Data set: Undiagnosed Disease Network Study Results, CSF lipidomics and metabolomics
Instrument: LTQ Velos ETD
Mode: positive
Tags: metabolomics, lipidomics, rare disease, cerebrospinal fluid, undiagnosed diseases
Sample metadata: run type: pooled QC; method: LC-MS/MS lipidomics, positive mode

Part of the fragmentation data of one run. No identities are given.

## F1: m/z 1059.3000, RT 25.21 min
221.1562 5.6
253.1698 7.7
267.0211 11.3
267.9927 8.4
268.9393 12.9
281.0919 28.5
282.0740 30.9
283.0393 36.7
284.1250 17.5
285.0712 6.0
341.0258 11.8
342.1105 13.8
343.0327 14.6
344.0128 10.1
355.1084 68.5
355.9930 64.2
357.0143 100.0
357.9976 51.5
359.0991 29.5
360.2253 5.9
417.1203 6.2
429.1266 21.2
430.0888 31.7
431.0565 42.6
432.0701 36.8
433.0684 17.4
503.2984 8.3
504.1298 19.4
505.1332 40.5
506.1511 35.9
507.1626 27.7
508.1310 20.9
580.1735 9.0
1001.4819 7.3
1041.3938 20.0
1042.3153 39.1

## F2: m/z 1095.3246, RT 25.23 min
809.6956 8.0
908.3738 23.0
925.9167 6.2
1009.4926 11.7
1011.5116 10.9
1044.6608 7.1
1049.9470 4.6
1051.1443 9.9
1053.2194 7.4
1060.6583 4.8
1066.7810 11.1
1072.6719 5.7
1074.7012 53.0
1076.0416 21.3
1077.2104 78.3
1078.3105 100.0
1079.9211 7.1
1084.7466 13.2

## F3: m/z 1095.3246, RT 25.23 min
289.1942 6.6
437.4928 22.7
655.6833 15.0
677.5230 45.1
730.6891 5.2
747.5754 4.6
826.8379 8.0
940.8074 7.8
1010.7022 8.9
1019.7815 4.8
1035.0300 19.0
1037.4806 31.5
1041.5305 25.2
1047.0104 8.5
1051.7476 53.9
1057.5913 40.4
1059.6117 22.2
1060.9227 10.3
1062.6412 17.6
1065.7769 5.4
1071.5892 5.0
1073.3094 19.1
1074.8318 57.9
1075.8813 93.0
1077.6702 100.0
1079.1586 9.2
1081.6082 18.5
1083.8573 8.5

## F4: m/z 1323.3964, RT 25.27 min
163.0601 7.7
207.0695 8.9
223.0642 11.3
237.0796 100.0
238.0800 18.6
281.0505 4.8
311.0974 6.4

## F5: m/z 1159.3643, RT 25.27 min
207.0686 5.3
223.0640 6.3
237.0797 100.0
238.0800 21.5
239.0763 11.7
338.2226 4.0

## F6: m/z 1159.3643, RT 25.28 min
237.1098 100.0
238.0677 29.2
239.0676 15.1
250.9817 7.8
266.9742 9.7
281.1295 6.7
311.0277 37.6
312.0737 7.2
341.0248 12.4
355.1309 16.2
356.0934 7.0
369.0533 11.0
371.0797 27.0
372.1222 13.7
385.0645 11.1
429.1175 14.5
430.2110 7.1
431.1682 10.6
445.1899 7.3
447.0820 9.0
459.0901 9.8
460.0200 10.8
533.1989 11.6
607.1967 8.4
608.1982 10.6
681.1866 9.6
682.1927 7.6
683.1730 10.6
830.3459 8.9
831.2009 9.3
905.1918 17.5
979.3439 11.8
1053.1849 13.5
1072.0902 6.7
1128.3505 9.5
1146.7794 7.5

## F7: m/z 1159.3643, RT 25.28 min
237.0538 100.0
238.0445 20.9
266.9982 6.5
280.9921 11.8
311.0388 34.5
312.0967 18.8
341.0729 10.6
355.0100 30.3
356.1685 6.9
369.1654 6.8
371.0151 13.1
372.1786 8.0
385.1047 9.8
386.1184 10.1
429.0842 14.9
430.1613 13.8
445.1533 11.2
446.1453 5.5
459.0750 13.3
503.1985 5.7
504.1376 5.7
533.1816 6.0
534.2586 12.4
607.3139 15.4
608.2170 7.3
681.2135 11.9
682.1811 9.1
755.0897 7.1
756.0440 6.1
829.0665 5.8
830.3022 11.2
904.2361 6.6
978.2528 9.4
1007.3629 5.5
1052.2179 10.4
1114.6379 5.7

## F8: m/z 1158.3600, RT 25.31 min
237.0978 100.0
250.8914 5.9
266.9351 5.0
281.0262 10.2
311.0667 48.5
325.0068 5.4
340.9424 14.1
355.1003 37.0
369.1563 10.2
371.1428 18.4
385.0985 26.1
429.0037 33.3
445.0210 26.0
459.1135 10.1
503.1417 12.4
519.0651 5.1
533.0428 13.6
607.1077 30.8
681.2117 24.2
755.2198 16.7
829.0835 16.1
903.2216 16.0
977.1776 16.0
1051.2933 13.6
1125.1051 9.2
1126.3666 11.8
1141.1399 6.5

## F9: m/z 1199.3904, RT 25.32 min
476.2457 6.2
681.2421 23.2
899.8515 28.0
923.0239 16.2
1029.8223 24.8
1085.7827 21.3
1094.4525 13.5
1110.5269 20.3
1124.4497 21.2
1126.4871 15.6
1128.7076 20.9
1137.8187 25.0
1139.9703 69.3
1142.3700 45.5
1144.4113 15.9
1147.8284 11.3
1149.1193 100.0
1149.8992 20.5
1150.9169 43.3
1152.7220 77.1
1153.6967 20.5
1154.7131 26.1
1157.8026 30.3
1162.4097 37.2
1163.9698 9.4
1165.4282 51.8
1172.4613 22.7
1181.8677 38.0
1182.9791 68.6
1183.6359 10.5
1197.5812 15.1

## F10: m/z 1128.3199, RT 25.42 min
266.9850 8.8
281.0363 24.4
324.9905 7.2
341.0296 26.9
355.0521 76.3
358.9821 4.1
415.0242 5.1
429.0662 100.0
503.0613 25.7
577.0550 5.9
1111.2931 13.3

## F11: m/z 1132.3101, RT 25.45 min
250.9084 6.8
253.1205 6.0
267.0765 12.2
268.0627 10.1
269.0541 11.5
281.0797 27.7
282.0748 16.9
283.0964 20.7
327.0365 8.7
327.9891 4.9
341.0577 28.1
342.0009 18.0
343.0016 25.9
344.0256 7.0
355.1366 77.9
356.0740 59.4
357.0660 64.0
358.0637 25.8
359.1681 11.6
417.1062 7.3
429.0523 84.0
430.1022 68.7
431.0655 100.0
432.1213 26.5
433.1205 16.7
503.0790 13.4
504.0452 11.5
505.1675 25.7
506.1512 12.0
507.0740 6.7
577.1387 5.1
579.0825 5.9
580.1613 5.7
1099.3302 5.4
1114.5463 22.1
1115.3845 29.4

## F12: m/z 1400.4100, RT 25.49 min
110.0505 4.3
207.0687 7.0
223.0636 8.5
237.0796 100.0
238.0801 29.3
239.0764 23.8
297.7466 4.8
300.7900 4.1
311.0996 5.1
328.8526 4.5
348.9519 4.2
379.2256 4.6
649.1302 4.4
720.0337 4.2
1003.6503 4.7
1186.6753 4.6

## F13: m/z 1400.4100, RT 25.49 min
1129.3530 4.5
1350.4851 30.5
1351.4240 100.0

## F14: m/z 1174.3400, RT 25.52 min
281.0789 31.8
386.1344 6.6
520.2875 17.8
763.8713 39.1
946.1764 29.1
1089.0045 32.6
1096.0261 42.7
1114.4482 78.1
1118.9357 47.5
1133.5017 100.0
1136.0302 52.6
1142.5455 15.6
1156.0562 31.7
1157.1686 13.6
1168.7792 40.6

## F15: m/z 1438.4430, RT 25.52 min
1323.0563 30.3
1372.2762 49.4
1373.8593 28.9
1378.3577 62.7
1391.8401 75.0
1396.4440 95.5
1407.1094 79.3
1432.3228 16.7
1434.4978 100.0

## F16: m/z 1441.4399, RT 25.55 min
325.0135 10.2
328.2086 5.9
355.0970 10.9
355.8504 10.3
371.0160 7.8
372.2055 8.3
430.1461 13.8
445.2114 10.5
446.2497 14.3
535.1344 10.7
637.1304 6.3
899.6086 10.9
1056.8372 5.1
1103.1454 20.4
1159.0994 12.3
1198.5100 8.9
1265.0347 12.6
1279.1658 9.9
1279.9836 12.7
1335.1769 9.2
1341.8230 14.0
1353.0164 100.0
1354.0204 29.9
1356.3953 16.5
1357.1547 9.9
1371.9835 26.8
1375.3704 22.9
1381.7625 10.4
1382.6177 11.5
1393.3254 16.2
1395.5278 8.1
1399.6885 15.0
1402.9578 11.7
1408.1654 6.8
1423.9547 21.9
1426.4816 4.8

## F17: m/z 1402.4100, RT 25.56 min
95.9512 11.0
123.8851 10.7
207.0714 15.8
230.7876 13.6
237.0796 100.0
238.0801 51.2
239.0765 39.2
344.3137 13.7
356.1167 13.8
397.1488 11.6
420.9846 19.1
482.6626 11.5
566.5690 11.9
655.8973 11.7
774.1560 15.3
818.1027 12.9
987.4039 14.0
1068.8734 12.0
1076.1167 11.0
1079.5790 13.0
1254.0223 13.3
1314.6926 12.5

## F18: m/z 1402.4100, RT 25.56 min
1353.0753 100.0

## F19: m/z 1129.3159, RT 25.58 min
267.0394 8.5
268.0612 6.7
269.0822 4.0
281.0245 32.9
282.0581 13.6
282.9934 7.9
299.0634 6.6
324.9503 6.7
341.0628 31.0
341.9793 13.6
342.9744 12.8
355.0074 78.0
356.0993 40.8
357.1588 31.4
359.1189 4.9
429.0468 100.0
430.0502 58.5
431.1097 47.9
503.0635 17.1
504.1771 19.7
505.0784 11.8
577.1100 4.6
578.2787 6.2
1097.1230 5.8
1112.2662 9.6
1113.2771 29.9

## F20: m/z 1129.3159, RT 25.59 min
267.0586 9.6
281.0388 28.7
282.1346 13.6
285.0503 5.9
299.1287 5.7
325.0856 7.7
341.1176 25.1
342.1073 13.3
355.0341 81.7
356.1523 33.9
359.0826 5.1
369.0747 6.5
429.0800 100.0
430.1680 53.1
503.1432 22.0
504.1256 18.8
1110.8721 8.9
1112.1423 29.2

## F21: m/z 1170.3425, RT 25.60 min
919.0139 96.5
919.7871 74.5
922.5788 32.7
1115.1692 91.2
1121.5193 29.6
1136.4805 100.0

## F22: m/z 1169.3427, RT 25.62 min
916.7599 12.9
926.6886 8.5
1017.0423 8.3
1052.6548 4.4
1054.3887 11.8
1058.5189 12.9
1069.2159 4.1
1073.0214 7.0
1085.1813 13.0
1111.7964 23.6
1112.7919 51.8
1113.7565 51.9
1114.8276 100.0
1116.6222 6.5
1118.7052 4.6
1127.5297 13.5
1130.3948 11.5
1133.3770 13.9
1135.5996 13.6
1151.7719 36.1
1152.5757 64.6
1153.2598 14.7
1160.5303 5.7
1164.3644 15.0

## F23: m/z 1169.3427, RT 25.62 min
602.8446 5.9
941.8732 8.2
943.6938 6.7
957.5612 21.6
996.9526 13.8
1001.5203 28.2
1008.0311 13.6
1029.4452 4.3
1053.6383 7.2
1066.9526 13.1
1069.8730 7.8
1082.1793 8.4
1084.4504 12.2
1099.9089 24.7
1109.4231 6.3
1111.8011 8.0
1113.9128 100.0
1114.7158 7.6
1120.0552 29.4
1124.6193 7.3
1128.7672 13.2
1131.2103 5.4
1132.5630 12.8
1134.0022 28.5
1150.7693 15.1
1151.5908 69.7
1152.2992 7.4
1153.6327 7.4
1160.1112 30.2

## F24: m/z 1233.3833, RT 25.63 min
281.1579 49.1
311.1637 91.2
312.1071 55.9
326.0872 24.4
341.1160 24.9
355.1698 100.0
356.0561 34.3
357.1196 35.9
371.2086 48.1
373.1289 27.1
385.1463 43.6
429.1020 39.0
445.1696 80.8
446.1242 28.5
458.9876 32.2
503.1823 30.9
504.2433 23.7
519.0618 25.1
533.2166 45.1
607.5922 39.5
608.3314 31.9
609.3823 46.0
681.4769 27.4
682.4432 43.1
830.2631 28.4
831.4922 28.1
905.3263 75.6
978.3788 23.9
979.3848 37.7
1053.3685 67.2
1091.6516 30.0
1126.5060 23.9
1127.2760 64.3
1201.3551 49.6
1202.4869 42.7
1216.3600 30.2

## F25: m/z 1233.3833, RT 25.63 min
265.0228 15.7
281.0398 23.7
282.2406 17.1
311.1138 100.0
312.1026 17.7
325.0320 20.9
341.0848 21.9
342.0478 16.5
355.0401 82.5
356.1649 41.7
371.1618 53.6
372.1921 53.8
385.1480 65.8
385.8921 23.7
429.0853 43.1
430.1409 39.2
445.1460 85.2
446.1497 24.6
459.1760 43.7
460.1392 22.4
533.2288 21.1
607.2377 21.4
681.2719 25.4
682.1615 27.6
756.0558 46.7
829.2593 29.6
830.2986 22.0
903.1624 28.2
904.2306 32.3
978.2852 79.5
1052.2214 83.5
1126.4758 44.9
1173.6890 14.3
1200.3890 15.9
1201.4249 25.1
1233.3783 25.6

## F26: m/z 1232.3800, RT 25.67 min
266.9589 5.7
269.0305 12.0
281.0265 38.2
295.0927 8.6
298.9668 9.1
311.0269 100.0
341.0245 38.2
355.0129 85.0
358.9476 10.8
369.0911 11.7
371.0450 57.5
385.1183 36.5
415.0814 6.1
429.0680 70.3
445.1035 53.2
459.0410 27.1
503.1856 22.7
519.1908 9.8
533.1614 33.3
607.1411 38.2
681.2422 43.8
755.1315 37.3
829.1904 46.3
903.2339 60.2
977.1677 78.4
1050.8088 5.2
1051.4088 39.5
1125.3590 27.6
1147.4335 7.4
1171.9795 5.9
1198.8147 8.8
1199.5057 14.0
1200.3994 16.7
1202.4263 8.4
1214.0326 9.6
1215.0217 7.9

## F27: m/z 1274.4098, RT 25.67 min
538.4401 9.2
607.3707 14.7
756.1799 10.8
801.9023 12.0
891.1884 16.6
1025.1232 11.8
1026.9756 13.7
1113.1852 31.8
1142.7981 9.6
1156.7998 26.0
1185.1504 46.6
1186.4242 19.1
1187.1036 48.5
1201.9991 14.3
1203.2264 8.3
1214.8154 24.0
1215.9717 11.7
1218.6439 11.2
1220.8809 14.7
1222.3164 96.8
1223.1379 45.4
1225.4591 28.8
1226.0703 12.8
1228.8402 20.8
1230.0619 19.3
1231.2312 13.7
1233.9713 13.9
1237.0695 18.3
1238.0558 8.3
1238.8972 14.4
1240.1188 70.0
1242.0510 22.0
1253.9580 22.4
1257.0917 23.8
1258.0846 100.0
1259.3132 18.2

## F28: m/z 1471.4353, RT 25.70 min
163.0606 5.6
207.0691 8.8
223.0639 11.2
237.0796 100.0
238.0802 14.9
311.0983 4.3

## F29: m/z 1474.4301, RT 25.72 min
98.1091 4.5
98.9091 4.4
172.8986 4.0
207.0677 8.9
221.0849 5.4
223.0660 11.4
237.0798 100.0
238.0801 19.9
239.0766 26.1
311.1005 7.8
313.1270 4.9
334.3819 4.7
338.7292 4.1
366.3267 5.0
480.4392 4.8
548.4992 4.5
650.6725 4.1
693.7733 4.9
712.1814 4.3
1029.7727 4.4
1251.2078 4.9
1381.7559 4.7
1423.3181 4.3

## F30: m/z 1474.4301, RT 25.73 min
1203.3617 5.8
1424.1798 30.1
1425.2767 100.0

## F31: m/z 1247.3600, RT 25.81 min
565.0526 48.6
951.1508 42.1
1043.1354 25.2
1044.2819 100.0
1129.6110 29.6
1158.9891 72.7
1204.2051 24.1
1207.9974 37.1
1209.2278 51.8

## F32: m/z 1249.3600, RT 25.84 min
342.1524 10.4
356.1722 11.6
359.0153 6.8
430.1625 5.8
459.0759 9.7
492.7559 9.8
520.2582 26.3
533.0497 8.8
542.0886 8.3
977.7458 5.2
1023.9092 11.0
1086.3864 22.4
1133.6073 42.9
1154.5909 4.9
1161.1223 30.5
1190.6910 21.4
1191.9774 12.5
1196.4579 15.4
1197.2960 14.5
1199.2942 55.5
1200.2188 100.0
1201.6223 6.1
1205.7157 23.6
1207.4801 4.0
1217.0345 24.2
1226.7531 28.1
1239.0796 47.2

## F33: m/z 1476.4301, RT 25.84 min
131.1530 12.3
158.8161 12.4
229.8820 13.6
237.0794 100.0
238.0806 50.2
239.0758 53.1
292.6927 15.6
326.0320 12.8
354.9835 13.2
362.1949 17.1
601.2351 13.2
965.6362 12.3

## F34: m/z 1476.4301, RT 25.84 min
1205.3394 5.1
1426.3435 32.0
1427.2222 100.0

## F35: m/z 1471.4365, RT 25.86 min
163.0596 4.3
207.0690 7.4
223.0639 11.8
237.0796 100.0
238.0799 17.9
239.0752 6.3

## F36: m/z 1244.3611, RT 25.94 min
988.8398 8.7
1080.4093 28.5
1129.2067 22.8
1160.6055 10.4
1201.6865 8.9
1203.6190 7.2
1208.8773 34.3
1210.0909 11.0
1224.7701 12.1
1227.1337 100.0
1227.9407 53.1
1236.8442 27.7
1242.8002 18.3

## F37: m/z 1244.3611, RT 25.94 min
849.7394 19.9
909.7032 13.7
960.5806 15.2
1125.7777 14.7
1185.8640 19.8
1189.6082 10.9
1204.5542 8.1
1208.9629 26.7
1218.6400 7.6
1220.4644 20.7
1222.3944 4.3
1226.0283 100.0
1227.0106 49.5

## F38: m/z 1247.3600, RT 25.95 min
661.4059 19.0
770.6736 86.0
781.7217 11.0
799.5579 12.0
857.7684 28.7
871.9702 32.9
921.9788 10.9
925.9021 39.4
936.9773 32.5
996.8729 15.6
1025.1156 10.7
1070.9321 20.2
1085.1238 21.2
1151.2574 26.2
1159.1510 64.6
1160.1521 12.5
1162.2617 20.0
1165.4043 15.2
1168.9724 26.7
1189.7882 51.1
1204.1445 27.4
1205.6375 20.0
1207.8384 29.1
1208.8002 26.6
1209.8212 48.5
1210.9532 56.9
1213.4209 18.7
1216.8256 30.4
1226.8932 9.1
1229.0425 100.0
1230.3372 75.5
1232.6641 8.7
1236.4802 14.0
1239.2075 26.0

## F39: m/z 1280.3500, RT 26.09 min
267.0114 11.3
268.8945 5.1
281.0713 39.2
282.1121 24.9
282.9861 24.5
295.0477 5.6
324.9780 16.0
325.9797 10.8
326.9369 13.5
328.0399 4.5
340.9813 33.4
341.9822 19.8
342.9284 24.4
344.0961 7.1
355.0396 100.0
356.0282 61.2
357.0434 69.6
358.0994 25.3
359.0189 13.4
415.1311 6.9
416.0342 5.0
416.9576 10.1
429.0483 74.8
430.0609 64.2
431.0590 76.6
432.0188 30.6
433.0449 12.9
503.0550 34.5
504.0842 35.8
505.0458 50.2
506.0525 22.3
507.0989 10.0
579.0817 8.8
1247.0074 9.5
1261.7891 6.1
1263.2296 34.4

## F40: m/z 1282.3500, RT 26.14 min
267.0482 10.8
269.0276 12.8
280.9869 56.4
282.0631 22.4
282.9343 36.9
284.0110 14.9
326.9249 21.9
341.0068 29.3
342.0139 26.5
342.9809 31.1
344.0464 14.5
344.9609 12.3
355.0279 73.1
356.0772 71.3
357.0287 97.7
358.0591 50.8
359.0579 37.0
360.0526 12.4
371.1837 10.6
417.1462 12.4
429.0862 58.8
430.0618 69.0
431.0425 100.0
432.0630 58.0
433.0779 55.2
503.1344 15.1
504.0886 21.3
505.0495 61.2
506.1191 43.9
507.0816 31.7
508.1545 10.9
579.1662 12.3
1248.5140 10.1
1249.3018 14.9
1264.4357 21.1
1265.2542 40.4
